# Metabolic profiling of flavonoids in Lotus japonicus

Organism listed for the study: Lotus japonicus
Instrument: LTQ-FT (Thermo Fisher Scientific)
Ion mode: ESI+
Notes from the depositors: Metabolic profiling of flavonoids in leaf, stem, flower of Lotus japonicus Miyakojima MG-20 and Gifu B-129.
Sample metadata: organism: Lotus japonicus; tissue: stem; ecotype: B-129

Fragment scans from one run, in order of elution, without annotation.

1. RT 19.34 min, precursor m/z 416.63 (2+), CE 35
144.86	4
162.86	4
189.91	18
190.51	3
190.78	3
238.40	27
238.95	8
239.54	4
260.05	19
285.91	5
286.92	100
287.41	28
287.91	20
313.94	11
367.87	8
572.85	22
573.82	6

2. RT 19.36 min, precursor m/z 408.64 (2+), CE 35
279.03	100
279.51	23
279.95	6
389.95	5

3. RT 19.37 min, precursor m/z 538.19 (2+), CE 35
279.12	15
408.41	100
408.85	25

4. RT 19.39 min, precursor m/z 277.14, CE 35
144.89	3
162.91	9
259.97	100
261.00	9

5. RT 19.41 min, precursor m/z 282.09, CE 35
184.77	100
185.04	53
200.29	84
200.44	97
201.01	49
203.82	40
207.94	30
217.95	42
223.04	52
232.10	62
232.46	86
232.99	78
233.32	31
238.97	47
239.88	45
262.89	80
264.86	53
273.98	67

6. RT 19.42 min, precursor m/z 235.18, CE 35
85.99	100
86.99	7

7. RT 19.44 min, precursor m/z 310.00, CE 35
112.93	9
130.92	38
176.88	7
201.87	18
203.83	24
207.96	11
208.97	8
243.99	35
244.99	26
245.92	77
246.93	23
266.82	8
267.86	73
280.88	14
281.90	100
282.90	11
292.33	7
292.65	8

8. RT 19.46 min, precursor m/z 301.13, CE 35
133.86	100
184.82	29
185.03	35
234.53	61
257.95	27
258.14	35
258.90	43
260.78	34
281.59	27
281.86	79
282.17	34
282.91	42
283.10	54
283.96	40
285.00	27
291.19	30
291.42	32
292.46	28

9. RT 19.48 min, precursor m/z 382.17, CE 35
220.01	100
220.97	4
311.91	7
312.91	21
313.87	16
362.89	3
364.93	3

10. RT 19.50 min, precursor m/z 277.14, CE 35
139.92	4
144.99	3
162.87	9
179.92	4
259.96	100
260.94	8

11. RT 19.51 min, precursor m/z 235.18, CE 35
85.96	100
86.96	6

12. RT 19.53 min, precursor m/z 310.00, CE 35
112.94	12
130.91	42
176.90	11
201.95	16
203.83	29
209.01	10
244.00	44
245.03	30
245.91	72
246.89	19
266.86	12
267.87	83
268.86	11
280.87	11
281.86	100
282.83	12
292.45	11
292.81	14

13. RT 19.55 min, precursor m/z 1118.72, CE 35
338.85	19
610.22	20
682.45	17
723.03	35
762.77	32
929.39	28
955.76	15
990.94	21
1003.85	48
1005.73	20
1022.52	23
1043.17	16
1055.13	26
1070.76	21
1082.61	21
1087.91	18
1101.07	63
1101.35	100

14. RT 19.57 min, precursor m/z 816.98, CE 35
241.96	8
243.95	6
343.86	13
345.87	15
347.86	13
437.87	32
438.76	7
439.86	100
440.78	14
441.03	13
441.86	40
442.95	7
457.59	7
531.90	8
533.87	14
535.81	12
736.22	6
786.27	6

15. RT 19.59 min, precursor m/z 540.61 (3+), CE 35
282.06	3
456.15	4
491.15	23
491.38	18
492.03	4
497.56	6
509.58	13
509.90	8
510.18	5
522.94	6
525.46	6
525.81	9
582.59	4
582.76	5
679.87	8
736.31	100
736.73	88
737.25	36

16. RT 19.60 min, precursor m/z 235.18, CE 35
85.96	100
87.00	6

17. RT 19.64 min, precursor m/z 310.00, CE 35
176.91	8
201.90	8
203.83	23
207.91	5
209.04	11
209.98	6
243.91	36
244.99	20
245.92	60
246.95	17
247.76	5
265.05	5
266.92	10
267.82	59
268.85	7
280.91	12
281.90	100
282.87	12

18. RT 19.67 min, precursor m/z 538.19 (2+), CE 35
279.13	9
279.45	4
408.41	100
408.93	29

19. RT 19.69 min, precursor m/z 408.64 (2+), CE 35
278.97	100
279.50	23
279.99	4

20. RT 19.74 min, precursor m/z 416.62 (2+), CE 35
189.92	10
205.90	4
238.43	17
286.05	8
286.50	18
286.96	100
287.45	30
287.92	19
313.93	6
572.77	11
573.56	3
573.76	4

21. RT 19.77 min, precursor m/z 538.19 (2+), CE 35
279.04	10
408.38	100
408.88	32

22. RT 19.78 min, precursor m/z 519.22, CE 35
192.95	7
259.99	86
280.95	12
321.95	19
322.87	6
388.12	9
388.90	30
390.00	5
419.96	7
421.24	39
421.45	37
421.75	42
438.47	5
471.88	4
476.99	5
499.86	8
502.04	12
503.06	100

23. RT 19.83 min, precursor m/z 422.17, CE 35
209.99	5
210.97	8
211.92	6
241.92	3
242.31	7
243.53	4
244.54	8
260.07	17
290.88	100
291.46	32
291.92	59
292.45	25
292.87	32
293.32	11
321.90	6
323.86	5
404.06	4

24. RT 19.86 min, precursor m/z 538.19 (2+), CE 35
279.04	8
408.46	100

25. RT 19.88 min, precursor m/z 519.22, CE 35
192.95	40
260.00	100
322.00	97
324.02	11
388.26	13
388.76	51
389.00	63
389.41	14
389.71	21
390.03	9
421.56	71
422.08	33
486.08	9
499.96	13
502.06	11
502.59	13
502.96	34
503.21	28

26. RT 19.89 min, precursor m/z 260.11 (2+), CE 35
97.91	100
98.99	6
242.00	31
243.00	6

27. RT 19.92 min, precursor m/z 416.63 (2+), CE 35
189.91	8
206.00	3
238.44	16
238.87	5
239.50	4
259.98	3
286.05	6
286.49	19
286.97	100
287.92	17
313.82	7
572.76	12
573.66	3
573.90	3

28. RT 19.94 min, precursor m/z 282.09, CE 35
182.48	11
185.01	100
186.82	11
200.85	5
203.00	4
213.31	10
231.47	12
231.86	10
232.77	12
233.03	8
234.37	28
263.57	16
264.64	6

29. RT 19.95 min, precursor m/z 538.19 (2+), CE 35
279.08	9
408.44	100

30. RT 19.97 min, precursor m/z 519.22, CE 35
192.99	10
260.00	100
280.95	16
322.09	18
322.26	17
356.99	9
388.21	13
389.05	18
390.01	14
420.63	7
421.16	44
421.37	48
421.65	55
422.02	28
465.06	8
470.91	8
500.13	12
503.08	9

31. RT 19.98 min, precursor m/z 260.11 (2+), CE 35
97.88	100
99.00	5
242.00	36
243.04	4

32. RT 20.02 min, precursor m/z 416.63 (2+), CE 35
189.97	11
205.94	5
238.37	18
238.97	3
260.06	4
285.99	6
286.87	100
287.44	25
287.91	16
313.99	8
572.73	13

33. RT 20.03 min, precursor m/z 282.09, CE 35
85.86	10
176.82	5
184.77	24
185.05	100
185.95	16
200.50	29
200.94	26
211.09	8
223.03	16
231.91	18
232.58	44
234.49	29
241.22	10
254.06	16
263.73	8
264.96	9

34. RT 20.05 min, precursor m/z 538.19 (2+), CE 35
279.08	9
408.44	100
408.88	33
409.39	4

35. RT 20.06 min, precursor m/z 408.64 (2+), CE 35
279.00	100
279.51	25
279.99	5

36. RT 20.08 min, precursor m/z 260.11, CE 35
97.87	100
98.86	5
241.99	34
243.00	4

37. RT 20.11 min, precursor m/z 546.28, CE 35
185.05	10
187.91	7
215.92	39
286.92	5
314.04	5
331.08	43
332.04	6
332.26	4
415.24	6
415.52	7
416.36	86
417.06	100
418.09	21
471.23	20
472.17	7
489.19	13
502.16	9
528.13	13

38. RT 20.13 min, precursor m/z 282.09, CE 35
183.57	26
183.90	59
184.94	74
200.05	40
201.00	47
221.85	32
223.09	26
231.52	52
231.97	33
232.52	100
232.85	70
233.49	31
234.03	31
234.42	27
244.03	26
244.82	44
265.27	40
273.77	35

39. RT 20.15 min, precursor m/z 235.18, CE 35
85.95	100
86.93	5

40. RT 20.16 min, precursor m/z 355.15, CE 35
164.02	5
181.92	38
312.78	19
313.89	7
319.04	5
336.97	100
337.95	12

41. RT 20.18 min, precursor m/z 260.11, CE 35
97.95	100
98.96	5
139.99	3
242.04	36
243.02	6

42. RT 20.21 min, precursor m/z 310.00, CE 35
176.85	6
181.97	6
201.93	11
202.95	4
203.91	24
207.99	5
208.93	8
210.00	5
243.99	26
245.04	17
246.00	59
246.95	18
266.82	7
267.87	50
268.89	7
280.92	11
281.92	100
282.90	11

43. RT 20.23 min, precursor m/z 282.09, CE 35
151.78	40
184.96	100
200.45	64
224.97	49
232.04	46
232.45	50
233.07	72
233.27	41
234.76	43
239.88	54
240.83	43
246.06	90
250.99	44
259.73	55
261.94	67
263.08	43
264.86	61
272.49	57

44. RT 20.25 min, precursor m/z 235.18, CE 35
85.92	100
86.91	7

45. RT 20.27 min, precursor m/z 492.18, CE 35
257.01	6
260.01	20
261.09	5
277.98	5
361.00	8
361.47	5
389.03	21
390.01	5
407.05	100
408.08	26
448.00	4

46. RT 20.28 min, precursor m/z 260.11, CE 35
97.91	100
98.91	6
242.02	39
243.03	7

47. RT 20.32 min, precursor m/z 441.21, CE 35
144.92	5
162.87	7
261.52	6
261.78	8
262.04	10
270.80	3
288.81	6
324.86	100
325.94	6
392.65	3
423.11	6
423.68	17
424.07	19
428.55	3

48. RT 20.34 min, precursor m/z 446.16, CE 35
347.00	11
374.10	10
419.10	100
420.10	17

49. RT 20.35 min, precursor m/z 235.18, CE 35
85.96	100
87.00	5

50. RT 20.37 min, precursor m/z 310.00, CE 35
176.92	11
201.85	12
202.88	7
203.82	20
207.96	9
209.03	12
210.00	8
243.98	28
244.88	21
245.92	86
246.94	19
266.86	7
267.86	65
268.82	7
280.91	14
281.87	100
282.79	12
283.03	11

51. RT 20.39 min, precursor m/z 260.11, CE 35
97.92	100
98.92	5
139.96	3
241.99	36
243.01	5

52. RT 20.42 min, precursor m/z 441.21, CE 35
144.88	6
162.88	13
260.99	3
261.31	5
261.93	11
270.92	4
288.77	4
289.03	3
324.87	100
325.86	9
326.07	4
392.50	4
422.94	5
423.74	20

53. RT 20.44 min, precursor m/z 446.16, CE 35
313.94	3
347.09	14
373.96	11
419.05	100
420.12	18

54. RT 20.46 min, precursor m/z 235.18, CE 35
85.96	100
86.95	7

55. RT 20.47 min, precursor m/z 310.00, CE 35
176.91	9
201.85	16
202.90	7
203.90	26
209.03	11
209.92	9
210.99	6
239.92	6
244.01	35
244.99	24
245.92	71
246.90	24
266.87	10
267.83	71
268.76	11
280.91	16
281.86	100
282.84	15

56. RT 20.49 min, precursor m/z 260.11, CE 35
97.95	100
98.90	5
140.03	3
242.02	36
243.05	4

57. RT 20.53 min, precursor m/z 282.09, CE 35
233.94	31
239.91	100
240.92	66
241.93	27
242.11	25
243.86	24
245.92	66
246.89	32
247.23	41
260.49	44
260.92	46
262.11	23
263.92	35
264.09	44
264.64	43
264.97	74
269.39	35
270.69	31

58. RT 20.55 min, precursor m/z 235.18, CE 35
85.95	100
86.92	6

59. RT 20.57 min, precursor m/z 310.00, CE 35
176.93	7
201.87	13
202.88	6
203.83	28
208.03	7
209.00	9
209.83	6
209.99	5
244.00	38
244.95	22
245.92	73
246.92	20
266.92	8
267.86	77
268.86	9
280.91	16
281.90	100
282.94	13

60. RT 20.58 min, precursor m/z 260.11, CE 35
97.97	100
98.95	7
242.00	36
243.12	5

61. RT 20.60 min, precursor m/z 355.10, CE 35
184.94	47
191.95	15
192.96	77
193.87	6
266.92	8
272.97	6
293.96	9
294.97	9
312.82	35
313.84	9
314.08	9
322.93	19
323.99	100
325.00	80
326.05	13
336.87	5
337.94	10
338.18	9

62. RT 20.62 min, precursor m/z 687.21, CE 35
355.08	100
356.03	4

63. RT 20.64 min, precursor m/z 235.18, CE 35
85.96	100
86.96	7

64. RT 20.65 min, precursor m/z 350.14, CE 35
138.96	5
170.91	100
296.95	3
332.79	29

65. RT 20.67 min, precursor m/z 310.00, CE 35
174.86	5
176.82	9
201.88	11
202.08	10
203.92	21
209.00	7
210.96	6
224.98	6
239.95	5
243.99	34
244.93	21
246.00	83
246.99	15
266.87	10
267.80	56
280.94	16
281.92	100
282.96	9

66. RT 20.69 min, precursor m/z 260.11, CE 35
97.95	100
98.95	6
242.01	32
243.03	3

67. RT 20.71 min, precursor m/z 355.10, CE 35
184.90	62
185.85	4
191.96	11
192.99	81
193.99	11
266.87	5
293.93	5
294.81	11
295.04	7
312.65	11
312.89	15
314.13	5
314.89	5
323.04	17
324.00	100
325.01	83
326.00	7
333.31	4

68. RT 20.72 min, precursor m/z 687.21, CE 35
355.00	100

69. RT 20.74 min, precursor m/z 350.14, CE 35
138.96	4
170.99	100
332.74	24

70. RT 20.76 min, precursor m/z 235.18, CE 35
85.96	100
86.96	6

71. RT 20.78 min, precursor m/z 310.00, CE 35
176.89	9
201.85	13
203.87	19
208.05	5
209.08	10
210.04	7
210.93	4
239.99	4
243.99	35
244.96	23
245.98	67
246.90	15
266.87	7
267.84	67
268.90	6
280.92	14
281.92	100
282.89	13

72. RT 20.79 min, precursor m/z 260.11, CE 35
97.95	100
98.95	5
139.94	3
242.00	31
243.09	5

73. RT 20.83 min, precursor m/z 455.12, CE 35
317.01	100
318.00	13
320.75	6
323.01	10
326.83	6
327.05	13
338.82	7
368.88	4
395.85	4
396.99	6
405.67	4
408.70	5
408.97	8
419.22	5
436.92	6
438.10	5
438.95	4
446.07	4

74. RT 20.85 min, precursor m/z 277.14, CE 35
97.95	76
99.01	3
236.92	4
256.42	100
256.97	25
259.96	67
260.99	8
265.05	9
